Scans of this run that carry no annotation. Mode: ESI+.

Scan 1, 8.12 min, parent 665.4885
M/Z = 119.089 192.182 209.111 243.177 355.258 397.247 491.063 662.476 663.452 665.484
height = 92 93 101 105 124 97 100 175 666 999

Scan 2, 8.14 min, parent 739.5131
M/Z = 200.132 265.151 307.140 405.342 409.773 493.326 494.336 736.473 737.491 739.510
height = 50 58 45 43 46 66 60 206 274 999

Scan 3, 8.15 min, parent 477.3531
M/Z = 109.065 147.117 197.070 222.119 223.137 333.707 461.725 474.329 475.338 477.353
height = 135 165 137 164 233 190 158 244 748 999

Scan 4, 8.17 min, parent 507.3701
M/Z = 149.092 165.170 177.052 217.192 251.117 257.225 441.368 504.344 505.381 507.365
height = 46 51 44 44 41 45 47 41 236 999

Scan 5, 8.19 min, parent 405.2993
M/Z = 101.059 149.060 150.060 153.091 167.072 197.046 339.122 373.226 380.215 405.297
height = 33 94 48 50 100 43 38 38 41 999

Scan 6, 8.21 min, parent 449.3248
M/Z = 151.145 215.182 222.127 227.088 277.105 291.115 433.320 447.316 447.341 449.326
height = 28 24 25 19 18 19 18 24 21 999

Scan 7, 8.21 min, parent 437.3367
M/Z = 268.272 329.242 335.214 338.196 375.302 417.364 428.767 435.299 435.344 437.336
height = 80 50 51 63 67 49 51 150 58 999

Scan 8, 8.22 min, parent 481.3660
M/Z = 101.062 222.116 234.187 253.020 253.140 293.207 337.170 467.397 479.348 481.365
height = 38 33 43 34 33 52 33 34 132 999

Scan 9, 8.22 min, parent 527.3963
M/Z = 143.068 213.115 245.139 271.156 278.094 492.391 511.401 524.402 525.388 527.402
height = 93 89 101 110 87 107 290 121 160 999

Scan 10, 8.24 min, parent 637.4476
M/Z = 101.070 139.085 195.097 293.211 372.241 426.203 493.328 634.435 635.451 637.443
height = 26 23 34 38 22 22 41 119 256 999

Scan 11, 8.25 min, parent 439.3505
M/Z = 121.103 165.088 177.130 199.149 203.145 247.172 420.184 436.787 437.327 439.357
height = 80 108 122 71 105 92 89 76 121 999

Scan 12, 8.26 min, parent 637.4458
M/Z = 102.075 149.136 313.210 339.229 493.322 549.394 634.463 635.403 635.451 637.443
height = 23 27 25 24 22 22 79 52 247 999

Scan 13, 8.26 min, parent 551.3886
M/Z = 99.044 101.076 179.066 277.164 451.340 548.370 548.437 549.378 549.412 551.387
height = 51 43 49 42 43 55 52 369 304 999

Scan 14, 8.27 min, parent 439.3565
M/Z = 121.107 153.058 166.912 167.188 219.138 270.211 278.812 372.860 437.327 439.354
height = 260 294 432 303 411 273 279 429 745 999

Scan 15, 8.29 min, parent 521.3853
M/Z = 81.069 154.021 166.091 304.690 393.300 430.863 483.389 505.382 519.362 521.383
height = 69 72 115 120 133 111 75 71 492 999

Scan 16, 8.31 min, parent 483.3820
M/Z = 85.065 157.123 161.129 180.095 195.149 197.140 261.183 322.863 481.364 483.379
height = 36 31 32 34 29 32 35 30 250 999

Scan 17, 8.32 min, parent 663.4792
M/Z = 307.227 309.166 347.223 364.240 405.225 407.241 599.425 643.448 661.473 663.471
height = 76 75 77 81 111 155 198 95 663 999

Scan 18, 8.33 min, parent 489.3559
M/Z = 101.069 113.065 189.089 210.094 233.116 234.113 235.126 251.122 487.338 489.354
height = 96 31 27 27 458 33 71 37 163 999

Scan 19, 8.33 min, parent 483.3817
M/Z = 101.057 161.134 211.131 243.171 413.266 414.276 455.261 480.373 481.364 483.381
height = 87 120 428 99 302 103 90 166 231 999

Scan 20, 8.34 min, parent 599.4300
M/Z = 119.082 189.112 317.167 335.337 343.187 399.296 409.349 413.282 597.420 599.431
height = 133 111 115 119 135 115 114 127 242 999

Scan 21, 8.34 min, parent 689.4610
M/Z = 174.142 179.106 215.101 401.227 413.265 478.230 533.373 687.438 687.481 689.471
height = 193 170 166 182 159 159 233 261 401 999

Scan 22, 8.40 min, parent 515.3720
M/Z = 141.071 233.116 234.120 261.145 262.147 325.280 411.346 513.350 513.400 515.369
height = 67 324 103 179 98 52 60 95 81 999

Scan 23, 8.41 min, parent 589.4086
M/Z = 263.165 307.192 331.157 332.172 333.172 335.184 432.345 587.351 587.425 589.410
height = 45 63 46 46 179 49 38 46 153 999

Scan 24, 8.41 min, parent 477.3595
M/Z = 153.035 163.117 165.063 261.150 353.371 379.307 439.367 441.265 475.340 477.356
height = 103 66 64 66 95 71 74 63 82 999

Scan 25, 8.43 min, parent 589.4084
M/Z = 158.961 219.099 221.114 307.188 331.147 333.167 334.175 587.425 587.541 589.405
height = 26 25 32 73 39 103 23 125 47 999

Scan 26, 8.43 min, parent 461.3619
M/Z = 149.134 205.121 217.198 225.052 245.108 340.325 384.268 444.383 459.348 461.359
height = 37 142 41 38 39 59 37 40 51 999

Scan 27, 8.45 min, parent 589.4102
M/Z = 249.150 263.162 307.193 309.303 333.161 334.172 335.178 587.424 587.536 589.405
height = 38 75 95 33 146 39 44 144 35 999

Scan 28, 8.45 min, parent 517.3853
M/Z = 96.090 153.088 175.120 233.115 235.130 261.145 384.721 420.228 515.366 517.380
height = 79 69 71 103 158 410 71 68 372 999

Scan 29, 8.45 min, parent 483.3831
M/Z = 129.090 181.017 210.127 226.121 239.236 269.099 463.358 481.284 481.361 483.381
height = 40 41 47 49 54 51 53 96 111 999

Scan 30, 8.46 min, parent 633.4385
M/Z = 98.070 195.102 219.165 319.195 377.191 427.347 443.348 451.216 630.450 631.445
height = 158 168 163 154 153 159 133 139 176 999

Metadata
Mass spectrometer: maXis
Study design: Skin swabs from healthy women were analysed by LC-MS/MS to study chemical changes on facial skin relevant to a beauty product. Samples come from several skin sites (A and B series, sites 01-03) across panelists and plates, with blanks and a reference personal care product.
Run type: blank
Method: C18 reverse phase, ESI positive, maXis
Study: Shiseido skin samples
